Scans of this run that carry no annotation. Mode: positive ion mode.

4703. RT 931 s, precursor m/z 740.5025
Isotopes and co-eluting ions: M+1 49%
(59.0605, 117)
(134.0502, 117)
(151.1114, 381)
(193.1577, 216)
(307.1085, 460)
(363.1702, 1000)
(381.3834, 323)
(419.2347, 374)
(645.6219, 183)
(691.7449, 154)

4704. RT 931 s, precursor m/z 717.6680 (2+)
(58.2445, 74)
(67.9436, 78)
(68.2486, 84)
(77.4775, 84)
(105.0699, 805)
(117.0698, 224)
(121.1010, 95)
(122.0964, 214)
(131.0852, 237)
(143.0858, 88)
(146.5714, 76)
(184.0740, 140)
(245.4082, 85)
(315.5792, 88)
(320.5455, 98)
(355.3009, 161)
(367.2986, 94)
(372.3259, 263)
(382.3086, 206)
(384.3249, 1000)
(385.3279, 196)
(386.3415, 191)
(387.3449, 235)
(399.3359, 189)
(400.3205, 175)
(401.3519, 392)
(402.3559, 116)
(417.3456, 285)

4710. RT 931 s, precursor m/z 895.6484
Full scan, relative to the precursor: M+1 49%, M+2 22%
(91.9967, 63)
(110.9048, 57)
(116.9679, 468)
(118.1543, 60)
(195.0360, 1000)
(230.1263, 63)
(260.7182, 72)
(606.5494, 69)

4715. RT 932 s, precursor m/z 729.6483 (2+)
(69.9321, 46)
(83.0856, 58)
(88.9230, 48)
(93.3513, 46)
(103.1651, 48)
(105.0698, 517)
(117.0700, 264)
(121.1001, 52)
(122.0960, 79)
(131.0851, 366)
(145.1012, 105)
(159.1174, 73)
(162.8413, 53)
(181.1591, 49)
(197.1325, 52)
(235.0562, 60)
(248.0835, 49)
(355.2995, 181)
(383.3306, 95)
(384.3255, 1000)
(385.3280, 233)
(401.3521, 437)
(402.3545, 85)
(412.3575, 718)
(429.3832, 272)
(623.6339, 59)
(693.6201, 107)

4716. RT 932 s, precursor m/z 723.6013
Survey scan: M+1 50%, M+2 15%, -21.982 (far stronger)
(59.0492, 36)
(273.7229, 40)
(421.8927, 46)
(439.6987, 41)
(723.6004, 1000)

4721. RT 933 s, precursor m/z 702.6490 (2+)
(105.0698, 388)
(106.0734, 58)
(117.0698, 185)
(118.0730, 54)
(122.0962, 69)
(131.0854, 217)
(132.0889, 55)
(143.0855, 46)
(145.1011, 100)
(159.1171, 45)
(187.1479, 51)
(355.2996, 109)
(356.3036, 101)
(358.3101, 283)
(368.3021, 50)
(375.3354, 81)
(384.3259, 846)
(385.3290, 1000)
(401.3524, 375)
(402.3560, 409)
(666.6006, 131)

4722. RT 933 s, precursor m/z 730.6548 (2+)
(105.0699, 438)
(117.0698, 73)
(122.0965, 62)
(131.0855, 101)
(145.1010, 43)
(355.2983, 67)
(384.3259, 613)
(386.3414, 1000)
(401.3522, 275)
(403.3678, 238)
(667.6130, 98)

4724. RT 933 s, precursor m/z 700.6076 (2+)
(52.3669, 226)
(53.3412, 309)
(56.9890, 236)
(58.2536, 258)
(72.3671, 243)
(72.7657, 265)
(73.1524, 285)
(76.1978, 391)
(100.1205, 287)
(105.0700, 896)
(106.0730, 458)
(131.0854, 440)
(135.6679, 320)
(165.9814, 391)
(208.6510, 331)
(215.4138, 329)
(364.3977, 343)
(384.3257, 903)
(385.3284, 1000)
(393.1093, 343)
(401.3538, 390)
(622.4997, 360)

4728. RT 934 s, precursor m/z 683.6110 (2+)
(83.0856, 41)
(100.1121, 719)
(101.1153, 206)
(105.0699, 185)
(117.0699, 90)
(117.1386, 158)
(131.0855, 161)
(145.1011, 53)
(355.2992, 102)
(364.3573, 107)
(365.3607, 203)
(366.3641, 146)
(381.3839, 492)
(382.3870, 977)
(383.3903, 620)
(384.3258, 550)
(401.3516, 184)
(647.6350, 1000)

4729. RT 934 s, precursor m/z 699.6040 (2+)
(63.9921, 131)
(70.7110, 137)
(79.0573, 119)
(79.3070, 103)
(89.4868, 113)
(97.7308, 113)
(105.0698, 908)
(117.0699, 205)
(122.0965, 238)
(122.5512, 131)
(131.0853, 232)
(131.4599, 134)
(242.1025, 127)
(271.3419, 133)
(272.9170, 136)
(275.5103, 125)
(355.2994, 232)
(382.3090, 508)
(384.3256, 1000)
(389.8636, 139)
(399.3363, 371)
(400.3202, 193)
(401.3518, 500)
(417.3473, 342)

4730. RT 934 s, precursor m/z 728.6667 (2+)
(60.9739, 41)
(88.4650, 50)
(88.6553, 44)
(100.1122, 58)
(103.2728, 49)
(105.0699, 214)
(105.9499, 46)
(117.0700, 145)
(121.1881, 61)
(123.8047, 55)
(131.0854, 98)
(155.7121, 57)
(201.1637, 65)
(246.6972, 51)
(291.8986, 61)
(355.2983, 81)
(383.3885, 72)
(384.3261, 1000)
(386.3401, 88)
(401.3521, 399)
(542.3950, 61)
(637.9856, 61)
(647.6365, 128)
(665.5946, 129)

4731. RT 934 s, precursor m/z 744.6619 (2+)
(55.8676, 76)
(59.0492, 116)
(65.2128, 69)
(73.9508, 69)
(77.2580, 94)
(95.0856, 86)
(105.0636, 104)
(105.0698, 492)
(117.0701, 125)
(122.0968, 215)
(131.0856, 241)
(177.1928, 86)
(209.3541, 91)
(355.2979, 204)
(364.7407, 88)
(382.3079, 245)
(384.3259, 1000)
(386.3420, 646)
(399.3378, 254)
(399.4005, 84)
(400.3194, 177)
(401.3543, 481)
(403.3674, 150)
(417.3473, 271)
(433.0196, 116)
(663.5754, 270)
(681.5908, 139)
(695.1671, 102)

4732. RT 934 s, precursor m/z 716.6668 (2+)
(60.3045, 63)
(60.8873, 68)
(64.7575, 77)
(74.5024, 74)
(95.0854, 88)
(101.0603, 79)
(105.0697, 510)
(117.0697, 167)
(122.0970, 128)
(131.0854, 125)
(139.0504, 87)
(139.5432, 77)
(149.6215, 90)
(169.6680, 75)
(193.7487, 85)
(297.9813, 95)
(355.3005, 99)
(358.3116, 248)
(372.3276, 116)
(384.3256, 695)
(386.3417, 1000)
(401.3551, 397)
(403.3649, 212)
(642.5322, 106)
(667.6118, 126)

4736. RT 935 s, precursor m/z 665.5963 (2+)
(91.9980, 61)
(100.1120, 828)
(105.0700, 46)
(117.1386, 209)
(131.0860, 59)
(355.3013, 57)
(364.3572, 237)
(366.3750, 226)
(381.3835, 1000)
(383.3993, 954)
(384.3259, 120)
(647.6439, 546)

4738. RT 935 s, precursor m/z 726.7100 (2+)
(100.1120, 390)
(105.9499, 46)
(107.1455, 42)
(117.1387, 64)
(120.8573, 40)
(136.4630, 41)
(364.3561, 186)
(381.3835, 1000)
(382.3132, 59)
(384.3255, 73)
(509.2202, 41)
(572.9210, 49)
(645.6287, 688)
(694.6454, 45)

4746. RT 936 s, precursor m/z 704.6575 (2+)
(53.5422, 78)
(53.6929, 73)
(56.2928, 75)
(58.7211, 83)
(59.6452, 91)
(65.8664, 84)
(87.7464, 85)
(105.0697, 722)
(106.0736, 280)
(117.0693, 164)
(131.0860, 160)
(132.0886, 186)
(226.0883, 95)
(253.2537, 120)
(356.3037, 151)
(358.3099, 229)
(359.3139, 630)
(360.3170, 270)
(384.3242, 333)
(385.3286, 924)
(386.3325, 1000)
(387.3345, 470)
(401.3524, 143)
(402.3538, 342)
(403.3593, 406)
(404.3593, 181)
(641.5964, 122)
(668.6059, 114)

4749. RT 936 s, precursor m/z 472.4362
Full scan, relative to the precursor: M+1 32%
(50.0628, 693)
(58.9237, 813)
(69.0219, 764)
(97.0484, 735)
(110.8670, 946)
(324.8487, 1000)

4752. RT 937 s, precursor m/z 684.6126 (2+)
(55.8722, 128)
(77.3385, 106)
(89.6613, 105)
(100.1119, 684)
(101.1156, 261)
(101.8079, 112)
(105.0698, 465)
(106.0730, 162)
(117.0697, 221)
(131.0853, 262)
(165.0391, 114)
(240.5132, 127)
(321.8247, 135)
(356.3025, 164)
(357.5250, 125)
(365.3611, 168)
(366.3636, 255)
(373.1488, 115)
(381.3811, 318)
(382.3866, 633)
(383.3884, 534)
(384.3267, 600)
(384.3929, 384)
(385.3282, 812)
(401.3512, 262)
(402.3575, 239)
(646.6241, 134)
(648.6387, 1000)

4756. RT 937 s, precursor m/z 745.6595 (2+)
(52.3820, 53)
(58.6779, 60)
(76.6545, 66)
(89.0742, 79)
(105.0697, 347)
(117.0697, 143)
(122.0964, 85)
(131.0851, 97)
(355.2968, 127)
(384.3260, 1000)
(385.3283, 355)
(386.3411, 165)
(387.3451, 150)
(399.3428, 84)
(401.3560, 431)
(402.3531, 136)
(541.7588, 84)
(665.5877, 152)

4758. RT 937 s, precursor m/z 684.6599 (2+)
(90.1304, 109)
(91.9978, 216)
(100.1120, 430)
(101.1152, 174)
(105.0698, 382)
(106.0727, 156)
(117.0697, 166)
(117.1387, 103)
(131.0852, 255)
(234.4058, 105)
(243.9895, 115)
(271.8795, 142)
(306.5319, 119)
(355.8172, 165)
(356.3009, 160)
(366.3632, 179)
(381.3837, 192)
(382.3859, 681)
(383.3902, 701)
(384.3277, 661)
(384.3915, 373)
(385.3302, 1000)
(401.3539, 166)
(402.3533, 318)
(439.7825, 143)
(485.3221, 159)
(606.7329, 122)
(648.6405, 827)

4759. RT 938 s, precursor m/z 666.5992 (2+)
(51.7895, 56)
(59.4302, 66)
(60.0006, 66)
(60.7706, 68)
(66.5357, 75)
(83.0854, 73)
(86.2674, 72)
(88.9412, 72)
(94.5507, 68)
(100.1121, 1000)
(101.1154, 160)
(117.1387, 227)
(118.7345, 85)
(163.6982, 78)
(176.6215, 76)
(194.8156, 87)
(198.9402, 76)
(201.6926, 93)
(364.3588, 101)
(365.3600, 173)
(367.3743, 176)
(381.3820, 639)
(382.3873, 782)
(383.3994, 530)
(384.4022, 762)
(384.5221, 84)
(648.6474, 930)

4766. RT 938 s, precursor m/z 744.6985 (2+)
(59.0607, 104)
(63.4500, 85)
(73.6658, 77)
(81.0700, 91)
(91.9981, 202)
(92.4992, 81)
(96.6469, 86)
(105.0698, 660)
(117.0695, 129)
(122.0962, 140)
(131.0856, 193)
(145.1008, 133)
(215.5913, 97)
(262.5789, 95)
(262.6509, 90)
(355.2993, 137)
(382.3084, 291)
(384.3250, 1000)
(386.3402, 708)
(399.3362, 385)
(400.3168, 122)
(401.3518, 624)
(403.3663, 237)
(416.4144, 99)
(417.3460, 165)
(461.9720, 96)
(663.5845, 172)
(695.9850, 115)

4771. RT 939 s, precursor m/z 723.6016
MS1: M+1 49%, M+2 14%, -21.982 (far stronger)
(91.9976, 73)
(171.0557, 33)
(483.1685, 49)
(559.8978, 42)
(723.5996, 1000)

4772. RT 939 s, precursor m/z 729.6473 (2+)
(86.2041, 46)
(105.0697, 503)
(117.0698, 294)
(121.1034, 54)
(121.1144, 63)
(122.0961, 124)
(131.0853, 296)
(143.0860, 64)
(145.1012, 155)
(159.1167, 64)
(167.3992, 60)
(174.3769, 53)
(184.0740, 65)
(212.1212, 54)
(215.1780, 83)
(348.1172, 53)
(355.2975, 124)
(383.3282, 62)
(384.3256, 1000)
(385.3295, 325)
(401.3513, 521)
(402.3577, 122)
(412.3573, 735)
(429.3795, 332)
(505.8200, 63)
(644.3549, 58)
(693.6273, 99)

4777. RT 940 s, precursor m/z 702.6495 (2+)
(105.0698, 454)
(106.0731, 64)
(117.0698, 222)
(118.0732, 44)
(122.0968, 84)
(131.0855, 275)
(132.0883, 60)
(145.1008, 73)
(187.1478, 43)
(355.2986, 130)
(356.3026, 121)
(358.3096, 369)
(367.2995, 56)
(368.3029, 60)
(375.3370, 90)
(384.3254, 910)
(385.3289, 1000)
(401.3524, 381)
(402.3554, 422)
(639.5786, 55)
(666.5999, 143)

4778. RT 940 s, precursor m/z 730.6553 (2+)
(105.0698, 401)
(117.0696, 81)
(122.0964, 67)
(131.0856, 97)
(355.2982, 97)
(384.3254, 575)
(386.3412, 1000)
(401.3521, 269)
(403.3671, 266)
(667.6102, 81)

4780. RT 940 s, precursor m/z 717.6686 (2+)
(91.9973, 94)
(105.0698, 852)
(106.0733, 94)
(117.0700, 226)
(121.0532, 86)
(122.0964, 196)
(131.0859, 199)
(133.2180, 84)
(145.1006, 145)
(161.5020, 86)
(184.0733, 729)
(204.7195, 97)
(355.2995, 118)
(359.3123, 185)
(361.1160, 87)
(372.3272, 231)
(382.3094, 279)
(384.3251, 1000)
(385.3294, 205)
(386.3434, 150)
(387.3456, 274)
(399.3373, 188)
(400.3220, 173)
(401.3518, 436)
(404.3714, 120)
(417.3477, 354)
(488.9640, 93)
(553.2764, 92)

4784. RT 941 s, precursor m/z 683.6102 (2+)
(100.1121, 662)
(101.1153, 173)
(105.0699, 166)
(117.0697, 83)
(117.1387, 136)
(118.1417, 44)
(131.0852, 109)
(145.1013, 52)
(355.2997, 98)
(364.3566, 86)
(365.3600, 256)
(366.3636, 149)
(367.2993, 43)
(381.3833, 426)
(382.3867, 985)
(383.3899, 654)
(384.3256, 641)
(401.3532, 191)
(645.6308, 43)
(647.6360, 1000)

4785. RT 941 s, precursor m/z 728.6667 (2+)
(75.5880, 44)
(77.4845, 47)
(81.5036, 45)
(97.3517, 53)
(105.0699, 239)
(106.5114, 43)
(107.8329, 41)
(117.0698, 129)
(120.9057, 47)
(121.1298, 63)
(123.7404, 50)
(131.0855, 174)
(157.6749, 54)
(175.4456, 45)
(184.0735, 111)
(249.4113, 52)
(320.7200, 55)
(355.2988, 145)
(382.3846, 67)
(384.3252, 1000)
(401.3524, 470)
(451.0270, 53)
(647.6293, 65)

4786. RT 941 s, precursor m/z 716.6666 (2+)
(51.7339, 67)
(54.5530, 65)
(62.6331, 61)
(63.6026, 61)
(75.2606, 60)
(79.9310, 64)
(83.3504, 66)
(86.3943, 75)
(98.1147, 80)
(99.5466, 71)
(101.0602, 66)
(105.0699, 565)
(117.0697, 123)
(122.0968, 84)
(131.0856, 150)
(266.1820, 73)
(355.2978, 153)
(358.3095, 320)
(372.3254, 176)
(375.3375, 132)
(384.3264, 766)
(386.3415, 1000)
(401.3519, 280)
(403.3683, 193)
(573.1447, 88)
(692.2936, 95)

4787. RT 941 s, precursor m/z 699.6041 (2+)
(50.5556, 107)
(56.9685, 98)
(59.4954, 127)
(61.0309, 106)
(67.9235, 120)
(74.6330, 121)
(87.4752, 118)
(89.0572, 103)
(91.3845, 111)
(95.5429, 125)
(105.0698, 812)
(113.4001, 119)
(118.7547, 123)
(120.0805, 150)
(131.0857, 230)
(228.9953, 128)
(355.2988, 179)
(382.3097, 474)
(384.3252, 1000)
(399.3365, 281)
(400.3212, 212)
(401.3515, 424)

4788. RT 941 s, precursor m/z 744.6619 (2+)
(60.0811, 121)
(105.0698, 574)
(117.0700, 140)
(120.4477, 85)
(122.0961, 122)
(131.0855, 158)
(145.1013, 96)
(189.0976, 77)
(205.0608, 86)
(233.3575, 77)
(315.3343, 88)
(355.2983, 139)
(382.3096, 260)
(384.3253, 1000)
(386.3405, 616)
(399.3359, 280)
(400.3198, 123)
(400.7442, 77)
(401.3520, 582)
(403.3683, 158)
(417.3494, 164)
(429.1740, 81)
(466.7568, 89)
(482.5293, 91)
(495.3936, 85)
(530.1581, 84)
(663.5828, 154)
(686.4874, 81)

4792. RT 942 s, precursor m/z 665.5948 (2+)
(83.0854, 47)
(100.1120, 1000)
(105.0701, 49)
(117.1384, 203)
(184.0728, 43)
(364.3573, 272)
(366.3720, 210)
(381.3831, 969)
(383.3992, 950)
(384.3250, 113)
(647.6428, 723)

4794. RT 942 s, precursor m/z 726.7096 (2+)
(91.9920, 90)
(100.1122, 316)
(105.0699, 42)
(117.1385, 47)
(131.0859, 43)
(138.0605, 41)
(175.6249, 44)
(303.9491, 44)
(328.9298, 42)
(343.0291, 50)
(364.3550, 260)
(381.3835, 1000)
(382.3114, 44)
(384.3267, 97)
(399.3336, 54)
(514.1540, 59)
(645.6270, 648)
(646.6261, 65)

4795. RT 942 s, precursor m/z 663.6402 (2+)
(61.4192, 101)
(67.0965, 88)
(76.8442, 95)
(81.3573, 110)
(90.8569, 106)
(91.8688, 109)
(100.1122, 653)
(103.1440, 106)
(103.4496, 112)
(110.4078, 102)
(116.5911, 138)
(122.7970, 118)
(155.9978, 105)
(193.9301, 110)
(364.3552, 235)
(381.3827, 1000)
(456.8220, 129)
(495.2621, 220)
(645.6252, 288)

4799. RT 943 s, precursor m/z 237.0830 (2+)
(116.9679, 1000)
(134.9784, 122)
(195.0361, 424)

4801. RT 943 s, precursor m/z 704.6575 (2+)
(76.4181, 93)
(91.9912, 126)
(105.0699, 706)
(106.0733, 316)
(115.9829, 94)
(117.0695, 176)
(122.0965, 157)
(131.0855, 230)
(132.0883, 172)
(222.1810, 92)
(245.0689, 94)
(273.0467, 97)
(356.3013, 195)
(358.3093, 386)
(359.3134, 685)
(360.3164, 322)
(376.3360, 151)
(384.3267, 502)
(385.3295, 982)
(386.3315, 1000)
(387.3368, 256)
(401.3499, 177)
(402.3556, 492)
(403.3580, 390)
(404.3638, 190)
(421.9400, 103)
(641.5856, 123)
(668.6011, 168)

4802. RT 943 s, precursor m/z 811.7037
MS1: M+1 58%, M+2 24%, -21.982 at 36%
(111.0915, 1000)
(269.7291, 45)
(333.1723, 46)
(403.9218, 48)
(490.6510, 42)
(549.4550, 46)
(599.9474, 44)
(616.3740, 52)
(617.2996, 42)
(658.0095, 51)
(662.9908, 44)

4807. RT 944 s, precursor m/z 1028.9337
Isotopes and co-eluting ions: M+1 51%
(88.0492, 92)
(333.9425, 99)
(384.3251, 1000)
(401.3527, 778)
(444.1429, 113)
(454.5258, 111)
(546.6099, 96)
(665.5959, 399)

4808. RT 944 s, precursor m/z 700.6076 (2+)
(58.3270, 219)
(77.4376, 284)
(84.9334, 211)
(87.8846, 281)
(105.0698, 1000)
(105.2951, 249)
(117.0691, 329)
(121.0340, 296)
(138.1765, 306)
(174.3644, 290)
(208.5837, 300)
(302.6252, 300)
(305.4128, 307)
(355.0002, 371)
(355.7788, 294)
(358.3093, 611)
(382.3130, 529)
(384.3258, 554)
(385.3295, 608)
(505.1915, 325)
(569.0305, 288)
(697.4918, 353)

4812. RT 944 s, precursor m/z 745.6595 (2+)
(52.6436, 76)
(59.0492, 154)
(72.1453, 100)
(73.7993, 90)
(81.8326, 96)
(88.9789, 131)
(105.0698, 571)
(117.0703, 119)
(131.0852, 228)
(173.5593, 101)
(188.1514, 99)
(197.4083, 99)
(267.2339, 113)
(355.2972, 193)
(361.9629, 103)
(383.3138, 147)
(384.3249, 1000)
(385.3307, 355)
(386.3392, 202)
(387.3416, 181)
(398.0702, 131)
(401.3535, 700)
(402.3567, 169)
(404.1924, 110)
(411.1058, 107)
(418.3510, 128)
(665.5953, 207)

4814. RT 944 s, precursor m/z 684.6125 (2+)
(100.1119, 523)
(101.1154, 237)
(103.1909, 114)
(105.0698, 459)
(117.0697, 158)
(117.1387, 127)
(120.6049, 106)
(121.0389, 115)
(131.0856, 293)
(145.1008, 152)
(176.3654, 105)
(187.1457, 110)
(201.3058, 116)
(271.7632, 125)
(272.5516, 150)
(365.3582, 129)
(366.3673, 124)
(381.3817, 263)
(382.3873, 499)
(383.3891, 749)
(384.3261, 808)
(384.3932, 357)
(385.3292, 1000)
(401.3523, 213)
(402.3544, 384)
(484.4759, 134)
(648.6406, 670)
(697.2717, 138)

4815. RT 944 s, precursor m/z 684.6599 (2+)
(53.6435, 85)
(67.6122, 87)
(68.0330, 102)
(68.5174, 96)
(77.8728, 100)
(100.1120, 335)
(101.1155, 220)
(105.0700, 408)
(117.0693, 230)
(131.0855, 337)
(132.0879, 107)
(145.1013, 126)
(215.5936, 116)
(271.7091, 113)
(307.7101, 127)
(365.3620, 124)
(366.3654, 204)
(381.3836, 144)
(382.3876, 648)
(383.3904, 653)
(384.3261, 914)
(384.3927, 247)
(385.3287, 1000)
(401.3523, 256)
(402.3541, 276)
(516.2512, 130)
(648.6410, 825)

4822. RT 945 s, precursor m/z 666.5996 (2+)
(56.1194, 52)
(57.3807, 55)
(76.7682, 51)
(100.1120, 1000)
(101.1152, 109)
(105.7053, 67)
(117.1385, 237)
(238.7574, 69)
(267.4964, 66)
(364.3561, 97)
(365.3608, 183)
(366.3708, 155)
(367.3764, 105)
(381.3845, 427)
(382.3868, 646)
(383.4000, 438)
(384.4034, 708)
(385.3292, 150)
(403.9262, 70)
(648.6481, 857)

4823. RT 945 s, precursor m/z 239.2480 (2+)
(66.8663, 21)
(79.9147, 21)
(88.7829, 21)
(89.0595, 29)
(91.2852, 23)
(98.5738, 20)
(103.2431, 26)
(103.2684, 22)
(109.6426, 22)
(116.9681, 24)
(157.1699, 74)
(239.2480, 1000)
(243.5702, 22)

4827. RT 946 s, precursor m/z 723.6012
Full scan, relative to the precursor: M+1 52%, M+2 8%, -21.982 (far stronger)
(51.0500, 22)
(51.9058, 25)
(91.9914, 69)
(299.3480, 33)
(389.9369, 31)
(723.5997, 1000)

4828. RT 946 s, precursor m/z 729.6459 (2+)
(78.6464, 52)
(95.0857, 86)
(103.1134, 56)
(103.1210, 54)
(104.2392, 51)
(105.0700, 406)
(117.0697, 230)
(122.0966, 67)
(131.0854, 309)
(145.1012, 155)
(170.5524, 53)
(173.1314, 57)
(174.6243, 55)
(184.0736, 62)
(187.1480, 98)
(197.5468, 52)
(201.1639, 51)
(355.2988, 158)
(383.3319, 70)
(384.3256, 1000)
(385.3269, 347)
(386.3411, 59)
(395.3318, 65)
(401.3521, 453)
(402.3554, 126)
(412.3577, 674)
(429.3830, 356)
(693.6275, 111)

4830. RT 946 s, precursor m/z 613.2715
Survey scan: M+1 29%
(53.0242, 335)
(195.0363, 1000)
(432.2169, 418)
(551.4918, 529)

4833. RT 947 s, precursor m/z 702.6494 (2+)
(81.0698, 44)
(105.0698, 491)
(106.0735, 56)
(117.0699, 183)
(122.0962, 57)
(131.0855, 238)
(132.0889, 54)
(145.1012, 101)
(187.1485, 42)
(355.2987, 163)
(356.3021, 133)
(358.3100, 526)
(368.3026, 49)
(375.3370, 158)
(384.3257, 1000)
(385.3291, 960)
(401.3524, 453)
(402.3557, 485)
(666.5981, 112)

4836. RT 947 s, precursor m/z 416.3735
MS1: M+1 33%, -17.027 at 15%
(57.6142, 655)
(59.9528, 673)
(62.7444, 670)
(70.2025, 842)
(72.4835, 755)
(89.0597, 668)
(101.7173, 728)
(114.5541, 1000)
(281.1044, 940)
(354.4750, 816)

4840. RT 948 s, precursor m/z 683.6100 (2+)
(100.1120, 601)
(101.1154, 203)
(105.0697, 230)
(117.0698, 148)
(117.1385, 136)
(131.0855, 176)
(145.1008, 103)
(355.2985, 135)
(364.3572, 102)
(365.3597, 197)
(366.3641, 178)
(381.3832, 463)
(382.3865, 1000)
(383.3901, 689)
(384.3256, 783)
(401.3534, 184)
(645.6256, 42)
(647.6351, 974)

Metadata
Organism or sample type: Homo sapiens
Acquired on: Thermo Q Exactive Orbitrap
Material: lung cancer cells
Method: reversed phase C30, positive mode
Strain: A549
Time: 24 hours
Genotype: wild type
This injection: treatment: 10pc FBS and [U-13C6] glucose
Project: Compare lipid homeostasis in two distinct non-small cell lung cancer cell lines
Accession: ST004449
